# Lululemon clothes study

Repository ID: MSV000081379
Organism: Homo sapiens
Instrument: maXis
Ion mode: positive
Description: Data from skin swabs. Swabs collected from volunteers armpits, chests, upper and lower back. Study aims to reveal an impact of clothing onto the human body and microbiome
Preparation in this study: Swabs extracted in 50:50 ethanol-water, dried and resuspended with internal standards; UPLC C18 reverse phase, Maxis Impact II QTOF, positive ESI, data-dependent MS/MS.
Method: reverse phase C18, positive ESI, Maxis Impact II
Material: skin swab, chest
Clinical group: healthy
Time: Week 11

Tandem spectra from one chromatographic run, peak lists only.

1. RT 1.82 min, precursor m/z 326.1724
326.1700[100]  324.1964[15]  309.1573[16]  307.1402[14]  307.1047[13]  306.1254[14]  282.1773[13]  281.1496[25]  278.8619[20]  264.1757[16]  264.1398[13]  261.0385[14]  248.1733[19]  237.1611[13]  219.1081[13]  209.0878[21]  181.0633[16]  178.1728[12]  166.0855[14]  156.0814[28]  129.1010[13]  112.0906[17]

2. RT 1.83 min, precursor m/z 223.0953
223.0956[100]  206.0608[13]  205.0827[26]  195.0349[8]  179.0697[13]  176.9415[14]  166.1240[14]  163.0759[11]  144.9173[13]  135.0835[14]  123.0417[13]

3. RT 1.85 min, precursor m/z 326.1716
326.1716[100]  306.0243[8]  283.1751[7]  282.1813[11]  264.1689[9]  246.1601[7]  236.1763[7]  235.1473[7]  183.0894[10]  181.0869[12]  177.0157[12]  173.9897[8]  173.0951[11]  165.1000[12]  156.0774[23]  138.1022[11]  120.0864[9]  112.0856[13]  110.0715[11]  109.0730[9]  95.0627[11]  81.0429[11]

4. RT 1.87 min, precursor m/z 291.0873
275.1626[29]  249.0490[26]  207.0663[42]  188.0700[58]  180.0718[25]  177.0923[28]  177.0526[27]  174.1261[27]  170.0611[30]  167.0336[27]  165.0603[67]  164.0410[22]  161.0628[26]  147.0441[22]  140.0419[48]  139.1078[23]  139.0399[100]  124.0820[25]  123.0440[45]  116.0357[27]  107.0679[24]  95.0425[33]

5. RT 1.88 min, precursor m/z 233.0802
233.0791[100]  215.0937[15]  215.0119[13]  207.0566[10]  203.0670[12]  199.0882[11]  197.1205[8]  189.0928[8]  188.1319[16]  186.1441[14]  179.1015[8]  173.0848[15]  161.1108[13]  159.0798[15]  143.1266[15]  129.0555[10]  123.0460[12]  118.0609[13]  113.0667[15]  110.0713[12]

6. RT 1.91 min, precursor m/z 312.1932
312.1917[100]  297.0985[12]  294.1047[12]  293.1096[13]  293.0704[14]  268.7653[15]  268.1779[14]  266.1854[42]  254.0681[14]  251.1836[25]  248.1731[16]  227.1272[13]  222.1742[13]  201.1363[14]  193.1675[13]  176.0419[13]  156.0776[14]  152.0854[12]  149.0570[14]  139.0750[12]  121.0418[14]  105.0325[13]

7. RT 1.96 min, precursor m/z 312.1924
312.1907[100]  304.9066[9]  290.1642[9]  268.0962[8]  267.1840[11]  266.1861[10]  247.1512[11]  238.1707[8]  237.0441[8]  221.1655[9]  216.1230[9]  210.0850[11]  192.0922[9]  183.0622[8]  149.0576[9]  139.0514[18]  133.0886[7]  121.0330[8]  114.0890[9]  112.0883[8]  109.1019[7]  95.0542[10]

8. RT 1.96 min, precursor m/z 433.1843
431.2347[28]  430.3047[24]  321.1338[24]  319.0530[28]  261.1136[30]  257.1179[23]  256.1098[24]  241.1365[39]  235.0493[28]  235.0279[36]  233.0790[100]  228.1426[25]  225.1109[47]  223.0918[64]  217.1048[27]  217.0638[27]  170.0481[28]  167.0928[22]  163.0630[28]  144.0840[33]  114.0556[28]  110.0613[27]

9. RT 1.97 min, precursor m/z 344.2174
344.2181[100]  342.2028[24]  298.2096[21]  294.1434[24]  269.0688[32]  256.2214[21]  247.1136[24]  222.0802[25]  221.1600[24]  208.1469[20]  193.0515[21]  185.0859[20]  183.0970[25]  183.0676[21]  172.0608[20]  171.0676[20]  169.0575[29]  163.0755[29]  158.0892[25]  156.0949[22]  139.0373[21]  105.0324[41]

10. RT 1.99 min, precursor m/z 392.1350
362.1432[14]  334.1321[15]  305.0984[13]  303.1419[14]  303.0852[100]  261.1596[15]  261.0869[14]  229.1337[13]  227.0944[18]  225.1072[16]  223.1077[14]  217.0905[15]  215.1028[16]  194.0849[15]  191.0644[13]  190.1049[13]  183.1002[12]  182.0508[13]  153.0523[20]  145.0588[13]  132.1028[13]  95.0873[17]

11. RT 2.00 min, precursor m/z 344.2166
344.2187[100]  342.2586[15]  326.2112[15]  325.0935[17]  310.1793[35]  269.1869[15]  266.1763[16]  249.0840[16]  233.1453[15]  231.1367[17]  215.1291[15]  205.0473[15]  193.0874[16]  181.0660[15]  179.0724[20]  176.1187[19]  175.1205[29]  175.0051[16]  172.0565[23]  163.0751[24]  161.0933[24]  156.0778[18]

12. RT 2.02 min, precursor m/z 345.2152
345.2135[100]  329.1685[19]  311.1692[17]  310.1766[28]  294.1781[13]  247.1236[13]  240.1422[12]  225.1151[17]  215.0669[19]  212.1340[13]  205.1300[12]  193.0505[21]  176.1245[21]  176.1002[11]  175.1222[31]  175.0368[12]  165.0580[12]  130.0970[24]  123.1213[15]  115.0555[11]  108.0770[12]  102.0941[19]

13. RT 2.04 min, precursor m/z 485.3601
485.3567[100]  358.6805[19]  348.1792[17]  337.6875[16]  334.1289[16]  315.0973[15]  302.2081[19]  292.1632[18]  285.0990[16]  284.1512[17]  283.1521[34]  283.1237[23]  269.1708[17]  268.0448[20]  251.1331[16]  192.0099[16]  190.1106[29]  175.1160[15]  132.0287[15]  103.0866[17]  102.0904[22]  90.0563[18]

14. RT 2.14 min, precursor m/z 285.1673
285.1709[100]  283.1506[20]  268.1703[18]  267.1628[18]  257.0931[20]  253.1394[19]  253.0887[34]  241.1526[16]  209.1140[16]  198.0868[23]  198.0560[20]  185.0837[18]  183.0896[18]  154.1285[16]  151.0976[15]  151.0732[19]  142.0526[18]  129.0581[16]  123.0800[21]  116.0681[20]  114.0665[20]  89.0593[20]

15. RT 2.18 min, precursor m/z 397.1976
397.2024[100]  380.1400[28]  361.1738[37]  361.1366[21]  350.2152[28]  283.1197[30]  280.1665[23]  280.1344[22]  277.0531[25]  268.1625[23]  264.1274[21]  253.1524[22]  251.1317[23]  223.1181[23]  219.0143[24]  216.1004[20]  184.0732[25]  168.0757[23]  167.0679[23]  138.0651[22]  137.0595[28]  114.0837[21]

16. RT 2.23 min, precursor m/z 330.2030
330.2002[100]  312.1907[29]  277.2184[18]  271.1018[18]  217.1259[18]  214.1139[17]  207.1143[20]  200.1020[23]  192.0623[21]  185.0809[17]  181.9085[19]  167.0705[27]  156.0754[18]  155.0843[19]  150.0687[17]  149.0610[38]  137.0648[21]  122.0630[18]  121.0705[21]  104.1101[17]  85.0663[17]  85.0406[22]

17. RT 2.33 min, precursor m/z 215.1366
215.1393[100]  179.1006[12]  174.1153[13]  170.0808[13]  168.1342[10]  167.0334[12]  165.0882[10]  157.0816[14]  156.0823[13]  155.1042[19]  154.0834[14]  151.0809[15]  141.0569[10]  139.0762[11]  133.1022[10]  127.1148[11]  125.0553[11]  123.0790[10]  115.1149[11]  112.9818[13]  111.0449[12]  100.0815[11]

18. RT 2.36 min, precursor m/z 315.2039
315.2053[100]  299.1478[15]  298.1619[18]  297.1946[29]  281.1543[24]  269.1918[20]  256.1610[16]  253.2022[15]  251.2003[15]  246.1311[16]  245.1112[16]  213.0978[18]  193.1370[20]  187.1045[30]  158.0943[35]  153.0226[17]  149.0599[50]  141.0883[24]  124.0510[16]  123.1091[23]  105.0692[16]  102.0919[20]

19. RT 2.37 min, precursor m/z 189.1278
189.1277[100]  173.1159[23]  173.0111[20]  172.9535[15]  172.1190[31]  172.0981[20]  171.1157[27]  171.0443[21]  159.1025[17]  153.0900[23]  152.0830[23]  145.0970[31]  145.0250[5]  124.0865[23]  111.0870[28]  81.0662[25]

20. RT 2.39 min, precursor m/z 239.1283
239.1272[100]  223.1511[56]  223.0994[42]  222.1221[45]  221.1200[24]  220.1764[40]  205.1196[42]  195.1044[42]  194.0405[49]  183.1028[42]  175.0736[42]  163.1115[33]  163.0811[80]  151.0900[31]  138.0951[60]  125.0957[45]  110.1362[44]  105.0346[49]  102.8742[38]  101.0583[49]  95.0853[49]  95.0485[51]

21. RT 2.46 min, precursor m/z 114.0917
114.1236[5]  114.0920[100]  114.0300[15]  113.0623[14]

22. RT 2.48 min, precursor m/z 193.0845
193.0853[100]  191.1744[13]  174.0935[17]  166.0008[20]  153.0375[19]  151.0436[16]  147.0370[14]  133.0587[20]  111.0452[20]  93.0707[17]  92.9517[19]  84.0810[13]

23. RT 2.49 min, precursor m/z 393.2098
393.2041[100]  391.1993[25]  391.1529[18]  356.1161[20]  349.9572[28]  337.1456[25]  283.1516[32]  250.1348[20]  233.0784[32]  223.1140[18]  223.0878[18]  221.1556[18]  219.0609[18]  213.2026[22]  210.1171[28]  209.0676[20]  205.0814[19]  200.1210[18]  139.0431[22]  135.0812[18]  123.0395[23]  89.0592[18]

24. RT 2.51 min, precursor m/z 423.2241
423.2214[80]  405.2096[24]  398.7068[20]  350.1326[17]  305.2760[17]  301.0803[17]  280.1635[100]  280.1357[23]  279.7474[17]  269.0646[18]  262.1641[19]  253.0981[18]  250.1224[19]  239.1307[18]  233.1211[18]  207.0627[17]  198.0895[18]  175.1106[20]  168.1193[17]  138.1011[17]  123.0860[17]  116.0767[19]

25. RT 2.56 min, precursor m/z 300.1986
300.1990[98]  281.1595[20]  245.1233[28]  228.1263[26]  216.1231[72]  206.1525[18]  202.1085[75]  193.1381[29]  191.1068[35]  183.1058[18]  174.1002[18]  173.1241[18]  166.1652[18]  159.0671[19]  149.0555[31]  133.0453[19]  131.0486[19]  123.1160[78]  113.0712[24]  111.0789[19]  107.0464[18]  102.0911[100]

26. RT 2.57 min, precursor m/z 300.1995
300.1971[100]  263.1252[19]  245.1170[35]  227.1093[31]  216.1216[27]  203.0716[48]  202.1054[21]  193.1405[30]  191.1089[54]  187.0746[24]  186.0627[15]  185.0947[25]  183.0974[15]  174.0999[15]  161.0945[15]  159.0659[19]  149.0604[23]  123.1182[33]  123.0792[19]  121.0616[28]  111.0871[18]  102.0945[25]

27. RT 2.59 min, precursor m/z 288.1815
288.1800[87]  254.1473[11]  251.1623[9]  246.1723[10]  242.1733[42]  237.0871[9]  204.1440[10]  197.1325[10]  175.0785[9]  175.0619[11]  174.1313[8]  174.0757[100]  154.1207[9]  146.0835[17]  144.1078[14]  134.1014[9]  129.0782[10]  128.0726[43]  125.1045[9]  116.1086[9]  115.0723[9]  110.0714[9]

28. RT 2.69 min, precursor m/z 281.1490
281.1503[100]  266.1438[7]  265.1389[14]  264.1407[27]  264.1139[7]  263.1404[37]  247.2425[8]  246.1696[8]  246.1384[8]  213.0474[8]  189.0903[8]  175.0947[7]  173.1344[8]  151.1171[7]  149.0239[7]  143.1136[9]  139.0399[9]  127.0389[7]  123.0436[7]  121.0393[24]  113.0965[7]  101.0624[8]

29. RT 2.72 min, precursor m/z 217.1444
201.1109[25]  199.1388[28]  199.0991[56]  198.1521[30]  183.1377[26]  183.1002[24]  175.0761[26]  174.0604[29]  173.0808[100]  170.0768[38]  170.0326[29]  155.0705[77]  141.0524[26]  131.0883[31]  129.0567[28]  127.1061[24]  117.9982[28]  111.0426[41]  103.0418[38]  100.0757[31]  89.0441[43]  89.0253[36]

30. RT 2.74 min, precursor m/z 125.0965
125.0959[100]  97.1011[16]

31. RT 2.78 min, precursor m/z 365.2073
365.2069[100]  348.2000[13]  347.1978[22]  329.1868[9]  285.1686[7]  209.1517[9]  208.1411[7]  183.1025[7]  167.1423[8]  167.0721[7]  164.1506[9]  147.0449[7]  140.1030[7]  137.0275[8]  123.1163[14]  121.0965[8]  121.0658[8]  121.0392[19]  119.0453[7]  115.0744[7]  97.0645[14]  95.0517[8]

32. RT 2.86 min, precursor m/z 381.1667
379.6505[55]  363.1609[55]  363.1480[42]  354.2214[41]  321.1089[48]  295.1082[46]  289.1992[45]  266.1734[59]  260.1084[51]  249.1503[42]  249.1068[79]  233.1164[51]  226.1025[58]  209.0679[44]  201.0851[45]  185.0512[39]  181.0816[51]  149.0994[48]  121.0421[53]  104.0716[41]  99.0427[100]  97.0413[45]

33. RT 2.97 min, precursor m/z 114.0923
114.0924[100]  89.3716[7]

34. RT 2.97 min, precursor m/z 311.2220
309.1455[100]  295.1561[11]  277.1920[10]  275.2042[11]  273.1339[11]  258.1607[10]  251.1724[10]  223.1863[14]  203.1470[9]  192.9908[10]  189.1316[9]  186.1337[9]  181.0555[17]  174.9747[11]  171.1046[16]  163.1092[10]  163.0838[12]  152.1251[11]  139.0532[22]  128.0759[10]  127.0615[11]  99.0803[10]

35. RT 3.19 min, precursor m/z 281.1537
268.0994[53]  268.0472[50]  265.1413[100]  264.1571[56]  264.1166[42]  263.1681[51]  263.0875[50]  263.0594[44]  251.0865[50]  245.1565[48]  237.1422[58]  235.0920[53]  231.0575[56]  227.1420[55]  217.1606[64]  192.0784[44]  185.0886[55]  185.0263[42]  184.1280[42]  149.0990[48]  139.1125[45]  127.1112[47]

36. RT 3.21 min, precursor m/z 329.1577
329.1584[100]  327.1414[25]  311.1801[19]  310.1691[18]  293.1772[20]  293.1295[18]  275.1985[22]  275.0928[18]  273.1573[19]  269.1828[19]  211.0753[22]  210.1107[26]  195.1357[17]  194.1620[17]  194.0677[20]  193.0730[19]  188.0724[20]  181.1217[17]  177.1397[19]  177.0549[28]  129.0350[17]  107.0872[22]

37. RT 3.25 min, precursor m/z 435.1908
435.1924[100]  417.2115[10]  417.1569[11]  370.2383[9]  357.1138[9]  330.0901[10]  324.1548[19]  309.1826[9]  257.1638[12]  253.1335[10]  235.0961[13]  233.0804[13]  226.1477[9]  185.1165[11]  181.0474[13]  171.0788[12]  167.0858[8]  163.0637[14]  139.0521[33]  108.0441[9]  107.0524[34]  105.0696[10]

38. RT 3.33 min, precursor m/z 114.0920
114.0913[100]  79.0546[19]

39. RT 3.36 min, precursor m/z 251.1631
251.1621[100]  249.0022[6]  235.1412[5]  234.1542[7]  217.1632[6]  215.1407[5]  208.1874[6]  207.0769[8]  194.1320[5]  192.0617[8]  187.1564[5]  186.0574[6]  173.0898[6]  169.1199[8]  158.1045[5]  147.0829[7]  134.0716[5]  125.0334[5]  124.0866[7]  123.0771[7]  117.0872[6]  97.1235[6]

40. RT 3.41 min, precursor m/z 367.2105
367.2098[100]  365.1940[27]  365.1313[13]  350.2145[12]  349.1945[11]  347.1877[10]  321.2025[9]  309.1717[12]  305.1578[10]  293.1716[9]  293.1374[13]  265.1413[11]  252.1277[11]  251.1259[24]  237.1123[11]  236.1075[9]  207.0972[8]  207.0141[9]  145.1021[8]  125.1048[11]  123.0706[11]  101.0596[8]

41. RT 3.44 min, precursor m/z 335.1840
335.1815[100]  333.6811[20]  318.3036[14]  312.1937[15]  301.2531[15]  290.1709[16]  242.1276[14]  235.1170[14]  234.0799[15]  222.0807[15]  218.1247[16]  181.0462[17]  169.1278[17]  168.0676[14]  167.0674[15]  161.0959[19]  138.0765[14]  137.0597[21]  133.0521[15]  130.0645[14]  106.0371[17]  95.0369[15]

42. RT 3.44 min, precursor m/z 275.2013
258.1926[60]  257.1217[79]  247.1424[64]  241.1772[55]  239.1644[74]  232.1690[52]  193.2148[52]  193.1595[81]  183.1030[62]  181.0205[71]  171.0862[52]  170.0874[57]  161.0934[74]  157.0721[57]  149.0945[57]  123.0418[88]  121.0991[74]  113.0944[64]  111.9094[62]  107.0505[57]  106.0494[100]  90.9448[50]

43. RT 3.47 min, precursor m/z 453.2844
453.2832[100]  451.2659[43]  401.2336[12]  397.2247[11]  359.0988[12]  312.0810[14]  258.1764[11]  233.0999[12]  215.0882[14]  207.1113[13]  191.1222[12]  175.1395[13]  173.1292[11]  168.1373[13]  163.1116[12]  142.9939[13]  140.9839[11]  139.0775[19]  133.1049[11]  128.0374[11]  121.0836[11]  99.0782[12]

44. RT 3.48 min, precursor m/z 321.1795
321.1805[100]  319.1639[32]  307.1728[35]  303.1756[38]  303.1362[31]  303.1050[36]  287.1535[34]  280.1771[40]  279.1314[39]  267.1942[31]  255.1392[35]  255.0947[45]  245.1552[34]  243.8317[35]  216.1731[33]  212.0847[36]  209.1570[33]  185.0943[36]  149.1017[35]  121.0400[68]  99.0802[72]  97.0666[32]

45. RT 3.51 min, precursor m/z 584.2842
584.2889[100]  581.2896[24]  573.8822[34]  433.1653[30]  369.2057[29]  354.7050[27]  328.0881[27]  297.1232[27]  292.0372[25]  282.1241[28]  271.1118[25]  254.0686[24]  242.1774[26]  239.1313[23]  205.0817[24]  184.0743[74]  181.0511[64]  175.1160[31]  142.1095[27]  137.0606[31]  127.0682[24]  95.0855[27]

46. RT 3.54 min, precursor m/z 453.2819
453.2837[100]  451.2649[36]  451.2317[9]  443.2741[7]  433.2491[14]  433.2036[10]  368.1404[7]  323.2004[7]  308.1811[7]  253.1377[7]  251.1658[10]  243.1760[8]  233.0736[8]  231.1367[7]  221.1438[10]  188.1057[7]  185.1377[7]  177.1217[9]  154.0665[6]  138.0577[8]  133.0862[8]  93.1034[7]

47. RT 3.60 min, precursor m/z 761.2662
461.2038[6]  402.1662[7]  401.1603[15]  349.1988[4]  349.1718[5]  344.1109[5]  343.1006[17]  330.1104[12]  325.0969[5]  292.1047[5]  283.1689[23]  265.1099[10]  249.1046[5]  211.0677[5]  207.0824[4]  205.0861[8]  199.0603[5]  182.0541[13]  181.0492[100]  167.0700[6]  155.0697[5]  107.0495[5]

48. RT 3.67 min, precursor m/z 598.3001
598.2995[54]  595.3503[7]  373.2015[4]  369.2212[5]  255.1488[4]  185.0807[6]  184.0733[100]  155.1090[5]  114.1047[4]

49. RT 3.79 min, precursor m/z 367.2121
367.2093[100]  365.1956[42]  351.0341[16]  350.2019[19]  349.2044[36]  335.1588[17]  331.1895[17]  329.2136[16]  284.0533[17]  249.1817[17]  249.1517[17]  237.1484[16]  209.1134[19]  192.0756[21]  188.1218[20]  181.1166[22]  159.1179[16]  147.1068[15]  145.0849[17]  138.1324[20]  121.0396[16]  117.0892[20]

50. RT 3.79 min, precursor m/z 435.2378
435.2423[100]  433.2535[33]  433.2275[32]  399.2377[21]  396.1015[19]  371.1926[22]  351.2058[19]  341.2051[19]  311.1980[21]  289.2016[21]  221.1582[22]  214.1183[21]  181.0871[21]  181.0511[19]  173.0922[21]  169.1093[19]  167.0799[18]  166.1295[23]  135.0833[24]  121.0396[18]  107.0750[18]  95.0483[19]

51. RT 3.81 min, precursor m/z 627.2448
625.3734[11]  624.3154[13]  624.2770[11]  619.8820[13]  614.8817[12]  595.2780[11]  548.1567[12]  417.1512[27]  337.0943[12]  217.1579[11]  210.0841[16]  209.0813[100]  199.0911[10]  191.0731[21]  181.0867[14]  181.0473[37]  177.0527[18]  167.0715[14]  153.0965[14]  149.0578[12]  103.0742[19]  93.0342[10]

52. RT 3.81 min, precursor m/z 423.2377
423.2350[100]  421.2707[21]  306.0416[20]  287.1263[20]  270.1808[24]  257.1214[20]  251.1940[20]  245.1175[34]  234.1862[23]  233.2273[20]  231.1234[34]  223.1412[20]  217.0963[22]  211.1411[34]  211.0952[29]  184.0580[21]  172.0851[25]  167.0698[44]  144.0746[22]  133.0887[24]  103.0762[20]  97.0666[20]

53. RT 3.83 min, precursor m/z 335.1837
335.1803[100]  333.1764[20]  321.0982[9]  317.1677[8]  315.0604[8]  289.0494[8]  283.0642[7]  281.1743[9]  277.1118[8]  261.0222[8]  254.1791[8]  234.0917[10]  221.1110[8]  199.1148[11]  194.1124[8]  181.0711[8]  176.0656[8]  166.0930[8]  165.1319[8]  162.1007[8]  127.0773[8]  95.0969[10]

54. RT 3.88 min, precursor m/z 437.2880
437.2872[100]  435.2749[23]  435.2312[37]  435.1874[14]  420.2682[9]  419.2714[13]  418.2474[13]  409.2248[8]  399.2233[10]  393.2494[11]  377.1987[9]  346.2748[10]  322.1270[9]  305.6724[9]  303.1984[8]  283.2017[9]  161.1336[8]  155.1113[8]  152.0928[10]  122.0826[10]  121.1010[9]  105.0345[8]

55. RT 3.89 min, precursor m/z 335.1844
335.1842[100]  333.1951[23]  333.1561[20]  317.1886[25]  301.1801[22]  259.0345[18]  251.0646[18]  249.0586[25]  235.1289[19]  208.0695[22]  205.1298[19]  196.0986[18]  193.0734[18]  182.0798[28]  176.0630[22]  167.0782[18]  155.1064[23]  152.0560[20]  137.0556[20]  135.0880[20]  105.0733[23]  86.0979[18]

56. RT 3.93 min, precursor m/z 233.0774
233.0796[100]  222.1281[29]  221.0639[30]  217.1463[17]  217.1140[17]  217.0495[12]  201.0574[25]  199.1278[22]  197.1431[19]  181.0526[17]  173.0060[20]  169.1226[17]  163.0988[20]  149.0360[24]  147.1168[15]  135.0673[19]  127.1107[22]  127.0725[17]  125.0958[12]  119.0846[21]  118.9456[27]  109.1042[18]

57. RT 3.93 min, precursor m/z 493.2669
493.2726[100]  491.2595[50]  476.2532[38]  475.2507[87]  473.2657[31]  457.2508[39]  446.2602[35]  311.2583[31]  305.1593[39]  267.1877[33]  267.1578[45]  265.1441[63]  262.1176[30]  245.1409[51]  227.0884[58]  195.0989[61]  189.1141[57]  173.1213[31]  167.1069[36]  167.0673[35]  146.0944[35]  139.0399[32]

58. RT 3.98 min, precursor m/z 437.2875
437.2888[100]  435.2607[13]  435.2381[15]  435.1081[7]  430.2562[7]  421.2655[6]  419.2737[11]  418.2340[8]  417.2588[11]  400.2192[7]  344.6578[9]  340.1951[7]  315.1883[8]  274.1367[7]  273.1175[8]  251.1660[7]  246.1635[12]  209.0188[7]  183.1011[12]  171.1019[7]  170.1075[8]  81.0699[6]

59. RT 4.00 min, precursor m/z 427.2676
427.2672[100]  425.2775[25]  382.3047[21]  376.2390[18]  366.1293[19]  339.1835[21]  325.2262[19]  311.1856[19]  241.1046[21]  235.0941[23]  227.1323[18]  187.0991[26]  183.1028[27]  181.0863[19]  143.0867[19]  127.1129[24]  125.0957[20]  111.0808[31]  109.0683[39]  108.0976[20]  99.0451[32]  96.0978[22]

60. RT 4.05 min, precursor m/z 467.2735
467.2702[100]  465.2577[14]  450.2609[15]  449.2608[27]  447.1695[11]  433.2188[11]  363.2204[9]  290.1716[9]  289.1447[10]  281.1829[9]  275.1273[12]  269.0889[9]  263.0890[9]  261.1110[15]  256.1327[9]  253.1385[17]  251.1249[21]  245.1439[14]  233.0694[10]  189.1065[10]  141.0999[11]  121.0393[10]

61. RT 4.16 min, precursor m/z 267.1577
267.1550[100]  265.1601[9]  252.1608[10]  251.1909[8]  231.1365[10]  225.1149[12]  222.1161[7]  210.1545[10]  210.1198[11]  209.1222[7]  191.1000[10]  183.1001[14]  181.0230[9]  180.0624[7]  179.1443[7]  176.0472[10]  161.0983[14]  118.0740[8]  113.0604[9]  111.0853[12]  97.0587[10]  95.0504[12]

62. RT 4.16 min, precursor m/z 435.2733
435.2713[100]  433.2552[21]  419.2226[9]  417.2618[10]  389.2395[10]  355.2596[9]  347.0943[10]  303.1656[10]  291.1254[8]  267.1647[8]  261.1156[18]  245.1300[9]  209.0733[9]  195.1488[8]  185.1565[11]  179.0643[9]  169.1017[9]  165.0885[11]  157.0844[10]  139.1126[10]  131.0838[15]  95.1261[8]

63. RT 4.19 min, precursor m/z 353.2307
353.2314[100]  351.2115[31]  337.2009[26]  335.2280[15]  319.1820[14]  311.2410[15]  297.6795[12]  275.1600[14]  267.1782[14]  263.1280[12]  212.1429[12]  209.1168[13]  197.0930[12]  183.1327[17]  181.0849[11]  175.1529[12]  167.0701[12]  139.0729[15]  137.0605[13]  115.1089[17]  105.0735[13]  101.0525[14]
